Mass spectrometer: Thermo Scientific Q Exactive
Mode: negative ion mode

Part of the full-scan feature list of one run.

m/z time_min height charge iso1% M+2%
690.993 14.83 3.2e5 - - -
129.055 14.83 1.3e5 - - -
550.618 14.85 5.5e5 - - -
776.006 14.85 4.9e5 - - -
969.032 14.85 4.2e5 - - -
735.005 14.85 4.1e5 - - -
632.527 14.85 3.4e5 - - -
668.976 14.85 3.1e5 - - -
222.909 14.87 8.1e5 - - -
715.496 14.87 4.4e5 - - -
826.015 14.87 4.3e5 - - -
115.040 14.87 3.7e5 - - -
563.012 14.87 3.3e5 - - -
306.198 14.87 2.8e5 - - -
364.978 14.87 2.2e5 - - -
887.532 14.87 1.8e5 - - -
987.010 14.87 1.4e5 - - -
554.015 14.87 1.4e5 - - -
196.994 14.87 1.2e5 - - -
70.597 14.87 1.1e5 - - -
887.029 14.90 4.7e5 - - -
703.513 14.90 3.1e5 - - -
727.477 14.90 3.1e5 - - -
551.491 14.90 3.1e5 - - -
715.654 14.90 2.9e5 - - -
627.975 14.92 2.8e5 - - -
646.018 14.94 4.5e5 - - -
867.516 14.94 4.5e5 - - -
890.980 14.94 4.0e5 - - -
785.514 14.94 3.4e5 - - -
388.273 14.94 1.6e5 - - -
306.194 14.94 1.5e5 - - -
728.521 14.94 1.2e5 - - -
510.024 14.96 6.7e5 - - -
674.537 14.96 5.7e5 - - -
292.003 14.96 2.7e5 - - -
714.436 14.96 2.4e5 - - -
931.981 14.96 2.0e5 - - -
768.483 14.96 1.9e5 - - -
702.024 14.96 1.6e5 - - -
616.495 14.99 4.7e5 - - -
949.019 14.99 3.3e5 - - -
905.010 14.99 2.9e5 - - -
920.502 14.99 2.4e5 - - -
851.526 14.99 1.8e5 - - -
455.013 15.01 8.3e5 - - -
780.501 15.01 5.7e5 - - -
933.027 15.01 5.3e5 - - -
662.009 15.01 4.5e5 - - -
305.852 15.01 1.7e5 - - -
714.416 15.01 1.5e5 - - -
550.610 15.01 5.9e5 - - -
728.020 15.01 5.3e5 - - -
619.019 15.01 4.8e5 - - -
791.979 15.02 2.5e5 - - -
850.483 15.02 1.8e5 - - -
532.982 15.02 1.2e5 - - -
674.495 15.02 4.2e5 - - -
633.542 15.02 4.1e5 - - -
293.176 15.02 2.5e5 - - -
821.503 15.03 6.1e5 - - -
307.997 15.03 2.7e5 - - -
138.020 15.03 2.6e5 - - -
551.444 15.03 6.7e5 - - -
744.513 15.03 3.4e5 - - -
143.107 15.03 3.0e5 - - -
255.233 15.03 2.7e5 - - -
292.011 15.03 1.2e5 - - -
470.357 15.03 1.1e5 - - -
592.027 15.04 3.1e5 - - -
85.595 15.04 1.1e5 - - -
826.014 15.04 5.3e5 - - -
849.981 15.04 4.0e5 - - -
715.649 15.04 3.4e5 - - -
429.023 15.04 3.0e5 - - -
140.009 15.04 1.7e5 - - -
124.001 15.05 6.6e5 - - -
364.978 15.05 2.9e5 - - -
282.975 15.05 1.6e5 - - -
130.060 15.05 1.3e5 - - -
636.042 15.06 5.5e5 - - -
985.506 15.06 3.1e5 - - -
673.027 15.06 1.5e5 - - -
810.024 15.06 7.0e5 - - -
739.500 15.06 5.9e5 - - -
209.999 15.06 3.7e5 - - -
805.027 15.06 3.4e5 - - -
562.970 15.06 2.8e5 - - -
614.985 15.06 1.7e5 - - -
471.007 15.06 1.6e5 - - -
714.435 15.06 1.6e5 - - -
892.526 15.06 1.6e5 - - -
974.028 15.07 5.2e5 - - -
633.493 15.07 3.0e5 - - -
798.544 15.07 1.7e5 - - -
509.988 15.07 1.5e5 - - -
149.055 15.07 3.6e5 - - -
797.962 15.07 2.8e5 - - -
293.175 15.07 2.8e5 - - -
554.016 15.07 1.2e5 - - -
